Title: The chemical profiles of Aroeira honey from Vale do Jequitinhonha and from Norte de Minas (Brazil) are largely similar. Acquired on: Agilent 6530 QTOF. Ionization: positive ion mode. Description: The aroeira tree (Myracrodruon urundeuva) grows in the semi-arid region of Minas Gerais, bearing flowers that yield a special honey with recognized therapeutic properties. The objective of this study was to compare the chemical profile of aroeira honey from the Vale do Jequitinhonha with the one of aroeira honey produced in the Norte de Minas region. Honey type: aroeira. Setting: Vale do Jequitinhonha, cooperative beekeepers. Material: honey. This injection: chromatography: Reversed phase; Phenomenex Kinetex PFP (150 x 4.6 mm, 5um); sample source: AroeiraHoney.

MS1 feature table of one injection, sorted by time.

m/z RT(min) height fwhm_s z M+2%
219.111 8.84 1.0e3 5 - -
425.149 8.85 3.1e3 3 - -
217.107 8.85 1.2e3 8 - -
240.975 8.85 9.6e2 9 - -
211.145 8.85 9.6e2 6 - -
238.979 8.86 2.4e3 8 - -
315.155 8.86 1.9e3 19 - -
207.031 8.86 1.8e3 9 - -
136.051 8.86 1.2e3 5 - -
356.079 8.86 9.7e2 4 - -
567.118 8.87 4.1e3 3 - -
159.041 8.87 2.8e3 5 - -
607.111 8.87 2.8e3 3 - -
236.986 8.87 2.7e3 5 - -
264.980 8.87 2.7e3 6 - -
225.109 8.87 1.9e3 11 - -
629.092 8.87 1.8e3 3 - -
307.149 8.87 1.6e3 6 - -
449.075 8.87 1.5e3 4 - -
147.983 8.87 1.4e3 7 - -
360.104 8.87 1.2e3 6 - -
583.135 8.87 1.2e3 5 - -
303.009 8.87 1.1e3 6 - -
193.017 8.87 9.7e2 6 - -
300.979 8.87 3.2e3 7 - -
118.980 8.87 3.2e3 5 - -
205.031 8.87 3.1e3 4 - -
236.983 8.87 3.1e3 6 - -
425.052 8.87 2.8e3 5 - -
254.951 8.87 2.4e3 5 - -
403.071 8.87 2.4e3 5 - -
105.040 8.87 2.2e3 6 - -
431.066 8.87 2.0e3 3 - -
365.105 8.87 1.9e3 8 - -
401.033 8.87 1.8e3 3 - -
345.146 8.87 1.7e3 6 - -
119.050 8.87 1.4e3 6 - -
225.000 8.87 1.2e3 4 - -
401.075 8.87 1.2e3 6 - -
241.098 8.87 1.2e3 8 - -
569.148 8.87 1.2e3 2 - -
263.024 8.87 1.1e3 7 - -
162.039 8.87 1.1e3 5 - -
681.218 8.87 1.1e3 4 1 -
102.506 8.87 1.0e3 4 - -
111.091 8.87 9.8e2 8 - -
370.081 8.87 9.7e2 3 - -
108.057 8.87 9.7e2 7 - -
135.044 8.88 3.8e3 6 - -
208.990 8.88 3.3e3 5 - -
373.184 8.88 2.5e3 4 - -
225.033 8.88 2.4e3 4 - -
253.029 8.88 2.3e3 6 - -
223.002 8.88 2.2e3 5 - -
156.033 8.88 2.2e3 3 - -
393.297 8.88 2.1e3 8 - -
369.083 8.88 1.9e3 3 - -
455.153 8.88 1.6e3 5 - -
107.049 8.88 1.4e3 4 - -
623.079 8.88 1.3e3 4 - -
148.991 8.88 1.3e3 5 - -
279.160 8.88 1.3e3 5 - -
135.080 8.88 1.2e3 13 - -
123.044 8.88 1.2e3 3 - -
162.042 8.88 1.1e3 4 - -
414.166 8.88 9.9e2 4 - -
138.965 8.88 9.6e2 29 - -
329.170 8.89 1.8e3 18 - -
234.030 8.89 1.8e3 4 - -
389.170 8.89 1.7e3 6 - -
222.015 8.89 1.2e3 7 - -
355.128 8.89 1.1e3 4 - -
233.137 8.89 1.1e3 9 - -
415.184 8.89 1.0e3 10 - -
210.962 8.89 1.0e3 6 - -
195.092 8.90 2.4e3 5 - -
287.109 8.90 2.1e3 8 - -
148.041 8.90 1.4e3 5 - -
327.134 8.90 1.3e3 5 - -
382.146 8.90 1.1e3 5 - -
255.111 8.90 1.0e3 5 - -
115.054 8.91 1.7e3 5 - -
143.073 8.92 3.0e3 3 - -
175.122 8.92 2.3e3 3 - -
347.084 8.92 1.5e3 22 - -
170.070 8.92 1.2e3 4 - -
217.103 8.92 1.1e3 12 - -
513.162 8.92 1.1e3 4 - -
117.059 8.93 3.2e3 9 - -
415.188 8.93 1.5e3 3 - -
239.119 8.93 1.2e3 4 - -
267.119 8.93 2.5e3 5 - -
343.129 8.93 1.5e3 5 - -
153.137 8.93 1.2e3 5 - -
329.114 8.93 1.2e3 7 - -
333.146 8.94 1.5e3 5 - -
122.967 8.94 1.1e3 15 - -
299.102 8.95 3.3e3 4 - -
120.081 8.95 2.6e3 5 - -
293.102 8.95 1.6e3 4 - -
337.088 8.95 1.3e3 3 - -
267.064 8.95 1.0e3 15 - -
116.069 8.95 1.0e3 5 - -
151.077 8.96 1.4e3 6 - -
133.065 8.96 1.3e3 5 - -
152.981 8.96 1.3e3 6 - -
219.050 8.96 1.0e3 6 - -
327.202 8.97 3.0e3 5 - -
105.037 8.97 1.3e3 7 - -
126.970 8.97 1.1e3 4 - -
104.050 8.98 1.3e3 4 - -
365.164 8.98 1.1e3 4 - -
305.159 8.98 1.0e3 6 - -
351.133 8.98 1.7e3 5 - -
128.145 8.98 1.0e3 11 - -
118.065 8.99 3.5e3 6 - -
128.049 8.99 2.4e3 4 - -
127.039 8.99 1.2e3 14 - -
135.117 9.00 2.6e3 5 - -
153.128 9.00 2.5e3 4 - -
384.156 9.00 1.9e3 6 - -
218.119 9.00 9.7e2 7 - -
273.101 9.01 4.0e3 6 - -
287.112 9.01 1.9e3 18 - -
257.126 9.01 1.5e3 3 - -
218.115 9.01 1.2e3 8 - -
263.075 9.01 1.1e3 6 - -
347.088 9.01 1.1e3 4 - -
122.068 9.01 9.7e2 2 - -
303.105 9.02 2.0e3 5 - -
274.107 9.02 1.5e3 7 - -
195.157 9.02 1.4e3 5 - -
264.123 9.02 1.0e3 5 - -
221.117 9.03 1.7e3 4 - -
133.102 9.03 1.1e3 14 - -
217.107 9.03 9.8e2 6 - -
239.127 9.03 2.3e3 5 - -
261.116 9.03 2.3e3 5 - -
121.101 9.03 1.4e3 11 - -
158.061 9.03 1.1e3 10 - -
135.081 9.03 1.1e3 4 - -
271.083 9.04 1.2e3 6 - -
329.111 9.04 1.0e3 6 - -
245.136 9.05 2.2e3 14 - -
257.132 9.05 1.5e3 4 - -
375.155 9.05 1.0e3 10 - -
299.063 9.06 1.2e3 6 - -
363.163 9.07 3.2e3 4 - -
263.138 9.07 1.5e3 4 - -
363.111 9.07 1.0e3 4 - -
317.113 9.07 1.0e3 29 - -
299.103 9.08 3.9e3 4 1 -
161.061 9.09 1.5e3 12 - -
266.093 9.09 1.3e3 3 - -
276.154 9.09 1.0e3 3 - -
275.148 9.09 2.9e3 4 - -
195.091 9.09 2.1e3 4 - -
284.106 9.09 2.0e3 6 - -
186.149 9.09 1.2e3 13 - -
305.149 9.10 1.9e3 4 - -
122.969 9.11 9.8e2 5 - -
267.120 9.12 2.9e3 4 - -
167.107 9.12 2.0e3 5 - -
372.156 9.12 1.6e3 5 - -
245.100 9.12 1.2e3 4 - -
188.070 9.12 1.1e3 3 - -
207.032 9.12 9.8e2 9 - -
149.058 9.13 1.9e3 5 - -
149.096 9.13 1.5e3 7 - -
366.115 9.14 1.4e3 3 - -
371.170 9.14 1.4e3 6 - -
344.136 9.14 1.2e3 5 - -
227.083 9.14 1.1e3 4 - -
455.153 9.14 3.9e3 4 1 -
309.122 9.14 1.5e3 5 - -
279.158 9.14 1.3e3 12 - -
175.086 9.14 1.1e3 5 - -
152.980 9.14 1.1e3 7 - -
379.149 9.15 2.6e3 7 - -
309.128 9.15 1.6e3 6 - -
265.024 9.15 1.5e3 9 - -
361.137 9.15 1.1e3 7 - -
310.125 9.15 9.8e2 7 - -
121.029 9.16 3.3e3 35 - -
223.096 9.16 1.8e3 4 - -
245.132 9.16 1.2e3 4 - -
167.034 9.16 1.0e3 11 - -
289.127 9.17 2.0e3 5 - -
176.985 9.17 1.5e3 5 - -
377.142 9.17 1.3e3 6 - -
414.269 9.18 1.7e3 7 - -
215.126 9.18 1.4e3 11 - -
103.054 9.18 1.4e3 6 - -
146.095 9.18 1.3e3 4 - -
349.150 9.18 1.3e3 3 - -
107.049 9.18 1.1e3 7 - -
109.068 9.18 1.1e3 4 - -
321.093 9.18 1.1e3 4 - -
245.097 9.19 2.7e3 4 - -
111.081 9.19 1.9e3 5 - -
